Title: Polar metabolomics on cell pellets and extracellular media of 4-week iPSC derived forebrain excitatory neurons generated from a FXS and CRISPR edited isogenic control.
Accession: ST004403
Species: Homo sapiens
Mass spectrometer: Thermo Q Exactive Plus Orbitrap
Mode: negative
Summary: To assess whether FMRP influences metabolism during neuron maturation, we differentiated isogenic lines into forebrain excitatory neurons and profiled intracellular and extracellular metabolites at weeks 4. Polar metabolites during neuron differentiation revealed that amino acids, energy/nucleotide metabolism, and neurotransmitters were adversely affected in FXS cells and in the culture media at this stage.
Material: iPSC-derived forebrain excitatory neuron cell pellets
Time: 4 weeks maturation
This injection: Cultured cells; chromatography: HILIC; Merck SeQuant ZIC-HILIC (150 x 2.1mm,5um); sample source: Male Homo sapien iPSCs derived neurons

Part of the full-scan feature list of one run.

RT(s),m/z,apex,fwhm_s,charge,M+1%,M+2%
946,231.089,1.6e5,7,-,-,-
946,174.041,1.6e5,23,-,-,-
946,267.100,1.6e5,3,1,5,-
946,216.052,1.6e5,23,-,-,-
946,215.057,1.6e5,42,-,-,-
946,158.054,1.6e5,20,-,-,-
946,124.014,1.5e5,10,-,-,-
946,186.067,1.5e5,23,-,-,-
946,269.116,1.5e5,3,-,-,-
946,197.057,1.5e5,20,-,-,-
946,218.104,1.5e5,45,-,-,-
946,223.073,1.5e5,7,-,-,-
946,224.094,1.5e5,8,-,-,-
946,172.070,1.5e5,23,-,-,-
946,197.083,1.5e5,10,-,-,-
946,187.073,1.5e5,17,-,-,-
946,109.003,1.4e5,14,-,-,-
946,164.065,1.4e5,25,-,-,-
946,251.105,1.4e5,4,-,-,-
946,149.071,1.4e5,45,-,-,-
946,242.068,1.4e5,4,-,-,-
946,121.059,1.4e5,22,-,-,-
946,152.082,1.4e5,16,-,-,-
946,123.066,1.4e5,25,-,-,-
946,227.104,1.4e5,4,-,-,-
946,194.056,1.4e5,23,-,-,-
946,201.089,1.4e5,25,-,-,-
946,206.057,1.3e5,6,-,-,-
946,221.068,1.3e5,12,-,-,-
946,204.052,1.3e5,6,-,-,-
946,283.095,1.3e5,4,-,-,-
946,92.013,1.3e5,25,-,-,-
946,273.111,1.3e5,6,-,-,-
946,195.067,1.2e5,10,-,-,-
946,259.095,1.2e5,19,-,-,-
946,248.079,1.2e5,4,-,-,-
946,281.116,1.2e5,3,-,-,-
946,252.100,1.2e5,4,-,-,-
946,181.051,1.2e5,6,-,-,-
946,208.072,1.2e5,6,-,-,-
946,174.030,1.2e5,32,-,-,-
946,231.100,1.1e5,7,-,-,-
946,270.111,1.1e5,4,-,-,-
946,222.078,1.1e5,5,-,-,-
946,266.116,1.1e5,4,-,-,-
946,186.041,1.1e5,26,-,-,-
946,141.020,1.1e5,19,-,-,-
946,151.070,1.1e5,25,-,-,-
946,223.083,1.1e5,4,-,-,-
946,239.068,1.1e5,6,-,-,-
946,107.060,1.1e5,42,-,-,-
946,228.052,1.1e5,4,-,-,-
946,207.052,1.1e5,20,-,-,-
946,197.046,1.1e5,6,-,-,-
946,257.079,1.1e5,7,-,-,-
946,265.084,1.0e5,4,-,-,-
946,204.077,1.0e5,10,-,-,-
946,108.032,1.0e5,43,-,-,-
946,163.069,1.0e5,17,-,-,-
946,169.061,1.0e5,7,-,-,-
946,233.104,1.0e5,5,-,-,-
946,154.025,1.0e5,7,-,-,-
946,268.096,1.0e5,11,-,-,-
946,260.079,9.9e4,4,-,-,-
946,195.052,9.9e4,19,-,-,-
946,298.106,9.9e4,4,-,-,-
946,287.126,9.8e4,4,-,-,-
946,143.045,9.8e4,6,-,-,-
946,264.100,9.8e4,4,-,-,-
946,245.079,9.6e4,14,-,-,-
946,269.080,9.5e4,5,-,-,-
946,226.110,9.5e4,4,-,-,-
949,246.930,1.6e5,51,-,-,-
951,180.957,2.2e5,167,-,-,-
951,224.916,1.2e5,21,-,-,-
952,106.048,1.1e5,6,-,-,-
962,117.020,3.8e5,13,-,-,-
962,188.046,1.2e5,19,-,-,-
962,145.040,1.1e5,16,-,-,-
962,187.073,1.1e5,16,-,-,-
962,216.052,1.0e5,13,-,-,-
962,119.035,9.8e4,9,-,-,-
968,117.020,3.1e5,6,-,-,-
968,286.923,1.0e5,36,-,-,-
971,94.003,5.0e5,7,-,-,-
971,137.046,3.5e5,19,-,-,-
971,189.041,1.9e5,9,-,-,-
971,119.035,1.5e5,12,-,-,-
971,207.052,1.2e5,17,-,-,-
971,160.070,1.2e5,19,-,-,-
971,165.066,1.2e5,19,-,-,-
971,195.052,1.0e5,6,-,-,-
971,85.039,9.9e4,7,-,-,-
971,139.061,9.7e4,23,-,-,-
971,171.030,9.6e4,7,-,-,-
971,201.041,9.5e4,6,-,-,-
972,176.065,1.4e5,17,-,-,-
972,282.111,1.0e5,6,-,-,-
977,244.906,1.2e5,36,-,-,-
978,195.905,5.1e5,28,-,-,-
978,272.884,2.7e5,29,-,-,-
978,192.911,1.5e5,30,-,-,-
978,196.903,1.1e5,32,-,-,-
981,117.020,1.3e5,10,-,-,-
985,122.966,7.3e5,6,-,-,-
